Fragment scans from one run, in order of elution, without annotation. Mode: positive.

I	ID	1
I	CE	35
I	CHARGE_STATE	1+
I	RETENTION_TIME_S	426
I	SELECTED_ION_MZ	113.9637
| m/z | Int. |
| --- | --- |
| 40.987 | 6 |
| 41.038 | 5 |
| 42.034 | 12 |
| 44.013 | 4 |
| 44.049 | 5 |
| 58.998 | 5 |
| 62.023 | 9 |
| 71.029 | 100 |
| 73.046 | 7 |
| 80.034 | 14 |
| 82.013 | 7 |
| 91.057 | 5 |
END

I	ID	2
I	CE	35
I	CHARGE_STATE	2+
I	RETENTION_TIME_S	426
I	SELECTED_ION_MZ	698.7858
| m/z | Int. |
| --- | --- |
| 120.081 | 100 |
| 121.084 | 18 |
| 159.076 | 6 |
| 177.087 | 72 |
| 178.090 | 9 |
| 207.113 | 8 |
| 235.108 | 11 |
| 240.134 | 10 |
| 324.155 | 12 |
| 382.172 | 8 |
| 497.199 | 11 |
| 498.201 | 6 |
| 611.245 | 10 |
| 740.284 | 13 |
| 741.286 | 14 |
| 870.328 | 6 |
| 927.349 | 9 |
| 1074.417 | 11 |
END

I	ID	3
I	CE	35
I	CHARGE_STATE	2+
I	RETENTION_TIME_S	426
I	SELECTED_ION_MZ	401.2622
| m/z | Int. |
| --- | --- |
| 73.028 | 21 |
| 80.054 | 7 |
| 87.044 | 14 |
| 89.059 | 100 |
| 102.067 | 9 |
| 124.080 | 7 |
| 133.085 | 60 |
| 146.094 | 5 |
| 155.099 | 6 |
| 177.112 | 32 |
| 178.286 | 9 |
| 199.125 | 23 |
| 221.138 | 18 |
| 340.210 | 5 |
| 355.195 | 6 |
| 384.234 | 29 |
| 384.736 | 12 |
| 672.890 | 5 |
END

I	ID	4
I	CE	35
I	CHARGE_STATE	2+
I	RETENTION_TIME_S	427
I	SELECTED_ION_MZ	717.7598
| m/z | Int. |
| --- | --- |
| 120.080 | 14 |
| 177.086 | 2 |
| 375.621 | 2 |
| 434.144 | 2 |
| 437.145 | 2 |
| 469.663 | 3 |
| 482.651 | 3 |
| 542.187 | 2 |
| 615.721 | 3 |
| 616.222 | 2 |
| 649.188 | 2 |
| 673.235 | 2 |
| 673.732 | 2 |
| 682.240 | 5 |
| 682.742 | 4 |
| 708.753 | 2 |
| 709.249 | 3 |
| 717.759 | 100 |
END

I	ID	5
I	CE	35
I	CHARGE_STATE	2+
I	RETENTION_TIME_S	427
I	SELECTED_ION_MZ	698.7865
| m/z | Int. |
| --- | --- |
| 120.080 | 100 |
| 121.084 | 23 |
| 177.087 | 67 |
| 178.090 | 13 |
| 178.290 | 18 |
| 235.108 | 9 |
| 240.134 | 8 |
| 324.155 | 9 |
| 337.151 | 7 |
| 497.200 | 8 |
| 498.203 | 8 |
| 611.750 | 8 |
| 655.267 | 8 |
| 740.286 | 8 |
| 741.289 | 15 |
| 742.291 | 11 |
| 928.357 | 7 |
| 1075.426 | 10 |
END

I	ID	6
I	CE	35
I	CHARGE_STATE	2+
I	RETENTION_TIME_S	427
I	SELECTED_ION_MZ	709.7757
| m/z | Int. |
| --- | --- |
| 120.081 | 100 |
| 177.087 | 46 |
| 235.108 | 8 |
| 324.155 | 11 |
| 519.180 | 8 |
| 571.211 | 9 |
| 665.252 | 12 |
| 665.752 | 8 |
| 700.771 | 13 |
| 701.267 | 12 |
| 709.771 | 67 |
| 734.271 | 7 |
| 891.307 | 7 |
| 948.327 | 14 |
| 1067.400 | 12 |
| 1095.395 | 21 |
| 1096.397 | 8 |
| 1242.465 | 10 |
END

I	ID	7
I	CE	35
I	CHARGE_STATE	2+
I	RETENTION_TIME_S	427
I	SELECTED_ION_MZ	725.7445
| m/z | Int. |
| --- | --- |
| 120.080 | 100 |
| 121.084 | 8 |
| 177.086 | 17 |
| 453.117 | 6 |
| 623.708 | 6 |
| 637.704 | 6 |
| 646.217 | 5 |
| 646.718 | 5 |
| 665.160 | 8 |
| 681.225 | 6 |
| 688.241 | 5 |
| 703.245 | 11 |
| 703.746 | 7 |
| 716.739 | 10 |
| 717.239 | 9 |
| 725.745 | 61 |
| 980.266 | 6 |
| 1127.331 | 5 |
END

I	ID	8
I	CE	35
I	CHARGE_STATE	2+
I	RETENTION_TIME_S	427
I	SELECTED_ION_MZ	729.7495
| m/z | Int. |
| --- | --- |
| 120.080 | 100 |
| 178.286 | 29 |
| 667.215 | 30 |
| 667.715 | 17 |
| 676.219 | 28 |
| 676.720 | 21 |
| 684.723 | 12 |
| 685.221 | 10 |
| 693.727 | 17 |
| 694.226 | 22 |
| 702.733 | 46 |
| 703.232 | 35 |
| 711.738 | 33 |
| 712.239 | 27 |
| 720.243 | 10 |
| 720.741 | 12 |
| 721.239 | 13 |
| 729.744 | 32 |
END

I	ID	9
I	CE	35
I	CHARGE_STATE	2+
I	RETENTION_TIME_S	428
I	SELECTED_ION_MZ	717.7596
| m/z | Int. |
| --- | --- |
| 120.080 | 93 |
| 121.084 | 13 |
| 149.594 | 11 |
| 149.603 | 18 |
| 149.613 | 27 |
| 149.624 | 19 |
| 177.087 | 11 |
| 469.663 | 10 |
| 470.164 | 16 |
| 483.152 | 14 |
| 616.223 | 16 |
| 673.737 | 11 |
| 674.232 | 11 |
| 682.742 | 34 |
| 683.241 | 15 |
| 709.253 | 12 |
| 709.749 | 19 |
| 719.262 | 100 |
END

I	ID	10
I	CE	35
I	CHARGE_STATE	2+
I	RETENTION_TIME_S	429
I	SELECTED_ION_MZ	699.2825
| m/z | Int. |
| --- | --- |
| 120.080 | 100 |
| 121.084 | 7 |
| 159.076 | 7 |
| 177.087 | 75 |
| 207.113 | 8 |
| 235.108 | 12 |
| 240.134 | 12 |
| 324.156 | 14 |
| 382.173 | 6 |
| 497.200 | 9 |
| 498.185 | 6 |
| 611.243 | 6 |
| 723.260 | 5 |
| 740.287 | 7 |
| 741.274 | 14 |
| 870.317 | 6 |
| 927.339 | 7 |
| 1074.411 | 8 |
END

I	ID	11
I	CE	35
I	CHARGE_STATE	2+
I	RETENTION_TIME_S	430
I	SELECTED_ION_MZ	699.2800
| m/z | Int. |
| --- | --- |
| 120.080 | 100 |
| 121.084 | 19 |
| 159.076 | 8 |
| 177.086 | 74 |
| 178.090 | 10 |
| 178.291 | 8 |
| 207.112 | 9 |
| 235.107 | 11 |
| 240.134 | 13 |
| 268.128 | 6 |
| 324.155 | 12 |
| 325.158 | 6 |
| 345.104 | 6 |
| 741.271 | 11 |
| 742.270 | 12 |
| 871.312 | 6 |
| 928.336 | 8 |
| 1075.404 | 11 |
END

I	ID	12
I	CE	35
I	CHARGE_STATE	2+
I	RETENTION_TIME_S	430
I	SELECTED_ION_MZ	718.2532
| m/z | Int. |
| --- | --- |
| 110.071 | 5 |
| 120.080 | 23 |
| 149.598 | 8 |
| 149.607 | 13 |
| 149.618 | 14 |
| 149.628 | 9 |
| 178.289 | 5 |
| 469.661 | 5 |
| 527.176 | 7 |
| 683.188 | 10 |
| 683.330 | 6 |
| 683.478 | 7 |
| 683.620 | 11 |
| 718.252 | 100 |
| 759.535 | 9 |
| 760.039 | 4 |
| 797.055 | 5 |
| 797.555 | 5 |
END

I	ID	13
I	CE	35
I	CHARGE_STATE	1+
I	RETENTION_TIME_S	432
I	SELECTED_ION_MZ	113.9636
| m/z | Int. |
| --- | --- |
| 40.987 | 7 |
| 41.038 | 5 |
| 42.034 | 15 |
| 44.049 | 5 |
| 58.998 | 8 |
| 62.024 | 12 |
| 71.029 | 100 |
| 73.046 | 6 |
| 80.034 | 19 |
| 82.013 | 10 |
| 91.057 | 4 |
END

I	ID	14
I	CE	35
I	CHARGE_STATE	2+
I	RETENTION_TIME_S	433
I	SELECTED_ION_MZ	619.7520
| m/z | Int. |
| --- | --- |
| 120.080 | 100 |
| 121.084 | 5 |
| 149.609 | 4 |
| 149.620 | 4 |
| 166.086 | 47 |
| 177.102 | 5 |
| 240.134 | 6 |
| 497.197 | 7 |
| 740.283 | 9 |
| 926.345 | 4 |
END

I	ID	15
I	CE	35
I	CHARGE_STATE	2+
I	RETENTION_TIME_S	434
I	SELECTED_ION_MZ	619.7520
| m/z | Int. |
| --- | --- |
| 120.080 | 100 |
| 121.084 | 19 |
| 166.086 | 52 |
| 167.089 | 12 |
| 177.102 | 6 |
| 178.288 | 9 |
| 240.134 | 5 |
| 313.154 | 5 |
| 497.198 | 5 |
| 740.283 | 6 |
| 741.286 | 8 |
| 927.347 | 5 |
END

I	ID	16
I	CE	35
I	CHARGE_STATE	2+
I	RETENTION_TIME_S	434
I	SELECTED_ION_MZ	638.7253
| m/z | Int. |
| --- | --- |
| 120.080 | 23 |
| 149.603 | 3 |
| 149.613 | 4 |
| 149.623 | 3 |
| 311.100 | 2 |
| 325.097 | 4 |
| 375.621 | 3 |
| 389.619 | 3 |
| 482.651 | 5 |
| 483.148 | 3 |
| 491.655 | 5 |
| 492.157 | 3 |
| 542.188 | 3 |
| 556.680 | 3 |
| 565.190 | 12 |
| 565.692 | 5 |
| 630.215 | 3 |
| 638.724 | 100 |
END

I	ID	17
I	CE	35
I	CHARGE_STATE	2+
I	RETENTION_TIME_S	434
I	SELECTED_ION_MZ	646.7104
| m/z | Int. |
| --- | --- |
| 104.062 | 8 |
| 120.080 | 100 |
| 121.084 | 8 |
| 131.049 | 15 |
| 166.086 | 19 |
| 177.102 | 8 |
| 178.286 | 22 |
| 252.137 | 6 |
| 453.118 | 7 |
| 490.637 | 9 |
| 550.173 | 53 |
| 550.675 | 27 |
| 551.177 | 9 |
| 564.170 | 6 |
| 624.211 | 7 |
| 646.710 | 68 |
| 665.162 | 9 |
| 794.196 | 6 |
END

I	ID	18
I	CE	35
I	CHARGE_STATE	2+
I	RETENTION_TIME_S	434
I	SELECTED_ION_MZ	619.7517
| m/z | Int. |
| --- | --- |
| 120.080 | 100 |
| 121.084 | 25 |
| 166.086 | 47 |
| 167.089 | 12 |
| 177.102 | 5 |
| 178.288 | 26 |
| 240.134 | 4 |
| 332.127 | 7 |
| 498.200 | 4 |
| 622.203 | 5 |
| 740.279 | 5 |
| 741.290 | 7 |
| 742.293 | 5 |
END

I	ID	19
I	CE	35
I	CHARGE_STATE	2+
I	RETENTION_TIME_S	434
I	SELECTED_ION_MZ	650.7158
| m/z | Int. |
| --- | --- |
| 120.080 | 100 |
| 121.084 | 6 |
| 166.086 | 23 |
| 313.154 | 5 |
| 633.202 | 4 |
| 637.146 | 5 |
| 641.708 | 7 |
| 642.205 | 5 |
| 650.712 | 15 |
| 655.155 | 5 |
END

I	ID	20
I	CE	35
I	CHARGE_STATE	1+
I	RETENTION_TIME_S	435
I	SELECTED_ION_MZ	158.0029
| m/z | Int. |
| --- | --- |
| 55.054 | 4 |
| 60.986 | 19 |
| 70.065 | 7 |
| 75.026 | 5 |
| 75.935 | 16 |
| 78.997 | 100 |
| 80.945 | 5 |
| 93.946 | 6 |
| 95.085 | 4 |
| 97.007 | 87 |
| 106.992 | 41 |
| 116.962 | 4 |
| 125.002 | 16 |
END

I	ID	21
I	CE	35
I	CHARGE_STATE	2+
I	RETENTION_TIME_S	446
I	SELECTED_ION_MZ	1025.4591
| m/z | Int. |
| --- | --- |
| 110.071 | 15 |
| 121.028 | 14 |
| 126.055 | 18 |
| 138.054 | 100 |
| 149.587 | 13 |
| 149.595 | 24 |
| 149.605 | 39 |
| 149.615 | 57 |
| 149.625 | 39 |
| 149.634 | 18 |
| 168.065 | 20 |
| 178.288 | 16 |
| 186.076 | 20 |
| 204.086 | 51 |
| 274.091 | 31 |
| 366.139 | 17 |
| 772.395 | 13 |
| 1393.194 | 16 |
END

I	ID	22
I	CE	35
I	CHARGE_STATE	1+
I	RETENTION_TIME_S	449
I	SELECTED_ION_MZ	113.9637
| m/z | Int. |
| --- | --- |
| 40.987 | 8 |
| 41.038 | 5 |
| 42.034 | 14 |
| 44.049 | 5 |
| 58.998 | 7 |
| 62.024 | 11 |
| 71.029 | 100 |
| 80.034 | 15 |
| 82.013 | 9 |
| 100.024 | 5 |
END

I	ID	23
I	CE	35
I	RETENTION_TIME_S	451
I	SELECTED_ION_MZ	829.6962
| m/z | Int. |
| --- | --- |
| 120.080 | 2 |
| 129.102 | 5 |
| 187.107 | 2 |
| 213.086 | 2 |
| 816.816 | 3 |
| 816.941 | 3 |
| 817.066 | 5 |
| 817.192 | 5 |
| 817.318 | 5 |
| 824.070 | 2 |
| 824.318 | 2 |
| 827.321 | 4 |
| 827.446 | 5 |
| 827.570 | 5 |
| 827.697 | 4 |
| 827.819 | 2 |
| 827.948 | 2 |
| 829.696 | 100 |
END

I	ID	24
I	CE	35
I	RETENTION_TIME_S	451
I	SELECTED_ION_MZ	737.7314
| m/z | Int. |
| --- | --- |
| 120.081 | 3 |
| 129.102 | 4 |
| 187.108 | 2 |
| 726.065 | 2 |
| 726.176 | 3 |
| 726.288 | 6 |
| 726.399 | 5 |
| 726.510 | 6 |
| 726.622 | 4 |
| 726.732 | 3 |
| 735.516 | 5 |
| 735.627 | 4 |
| 735.738 | 6 |
| 735.850 | 5 |
| 735.960 | 4 |
| 736.072 | 3 |
| 736.183 | 3 |
| 737.735 | 100 |
END

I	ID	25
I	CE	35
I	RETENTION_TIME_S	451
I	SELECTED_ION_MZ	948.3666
| m/z | Int. |
| --- | --- |
| 120.080 | 3 |
| 129.102 | 11 |
| 213.086 | 5 |
| 314.134 | 4 |
| 933.074 | 3 |
| 933.360 | 6 |
| 933.503 | 9 |
| 933.647 | 8 |
| 933.789 | 8 |
| 933.932 | 5 |
| 934.075 | 6 |
| 941.791 | 4 |
| 945.365 | 5 |
| 945.508 | 6 |
| 945.650 | 7 |
| 945.795 | 5 |
| 945.937 | 6 |
| 948.364 | 100 |
END

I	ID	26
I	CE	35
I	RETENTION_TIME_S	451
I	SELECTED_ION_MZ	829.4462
| m/z | Int. |
| --- | --- |
| 120.080 | 3 |
| 129.102 | 7 |
| 187.107 | 3 |
| 213.086 | 3 |
| 816.566 | 4 |
| 816.690 | 3 |
| 816.814 | 5 |
| 816.938 | 6 |
| 817.065 | 14 |
| 817.190 | 7 |
| 824.066 | 4 |
| 827.194 | 5 |
| 827.320 | 6 |
| 827.445 | 12 |
| 827.569 | 9 |
| 827.691 | 3 |
| 827.946 | 2 |
| 829.446 | 100 |
END

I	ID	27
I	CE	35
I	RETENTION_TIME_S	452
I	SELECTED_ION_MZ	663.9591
| m/z | Int. |
| --- | --- |
| 120.080 | 3 |
| 129.102 | 3 |
| 178.288 | 3 |
| 187.107 | 3 |
| 653.654 | 2 |
| 653.753 | 5 |
| 653.854 | 6 |
| 653.955 | 6 |
| 654.056 | 4 |
| 654.156 | 4 |
| 654.256 | 3 |
| 661.958 | 2 |
| 662.058 | 4 |
| 662.159 | 6 |
| 662.259 | 5 |
| 662.357 | 5 |
| 662.459 | 6 |
| 663.959 | 100 |
END

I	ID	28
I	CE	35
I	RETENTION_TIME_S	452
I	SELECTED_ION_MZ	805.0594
| m/z | Int. |
| --- | --- |
| 120.081 | 3 |
| 129.102 | 6 |
| 187.108 | 15 |
| 215.103 | 3 |
| 778.051 | 2 |
| 778.176 | 2 |
| 778.301 | 2 |
| 799.437 | 2 |
| 802.560 | 3 |
| 802.685 | 2 |
| 802.812 | 5 |
| 802.935 | 4 |
| 803.064 | 3 |
| 803.188 | 2 |
| 805.062 | 100 |
END

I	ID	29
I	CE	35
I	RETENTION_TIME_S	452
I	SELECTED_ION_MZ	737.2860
| m/z | Int. |
| --- | --- |
| 120.080 | 27 |
| 129.102 | 50 |
| 178.291 | 35 |
| 187.107 | 24 |
| 726.057 | 26 |
| 726.170 | 52 |
| 726.281 | 46 |
| 726.392 | 62 |
| 726.504 | 73 |
| 726.615 | 59 |
| 726.727 | 28 |
| 732.727 | 19 |
| 732.837 | 22 |
| 734.282 | 26 |
| 735.508 | 46 |
| 735.618 | 68 |
| 735.730 | 67 |
| 737.286 | 100 |
END

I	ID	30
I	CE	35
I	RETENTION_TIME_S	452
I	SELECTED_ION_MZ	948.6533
| m/z | Int. |
| --- | --- |
| 120.080 | 7 |
| 129.102 | 23 |
| 178.292 | 9 |
| 213.086 | 9 |
| 314.134 | 8 |
| 933.361 | 7 |
| 933.501 | 17 |
| 933.645 | 18 |
| 933.787 | 14 |
| 933.932 | 14 |
| 945.362 | 7 |
| 945.505 | 13 |
| 945.649 | 17 |
| 945.793 | 17 |
| 945.935 | 17 |
| 946.074 | 8 |
| 946.220 | 7 |
| 948.651 | 100 |
END

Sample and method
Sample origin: Homo sapiens
Mass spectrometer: Thermo Orbitrap Fusion Lumos Tribrid
Sample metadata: treatment: CD19 CAR T cell therapy; method: reversed-phase positive; time: day 28 after CAR T infusion; clinical group: leukemia, long-term responder to CD19 CAR T therapy; material: bone marrow serum; outcome: Long-term responders
Title: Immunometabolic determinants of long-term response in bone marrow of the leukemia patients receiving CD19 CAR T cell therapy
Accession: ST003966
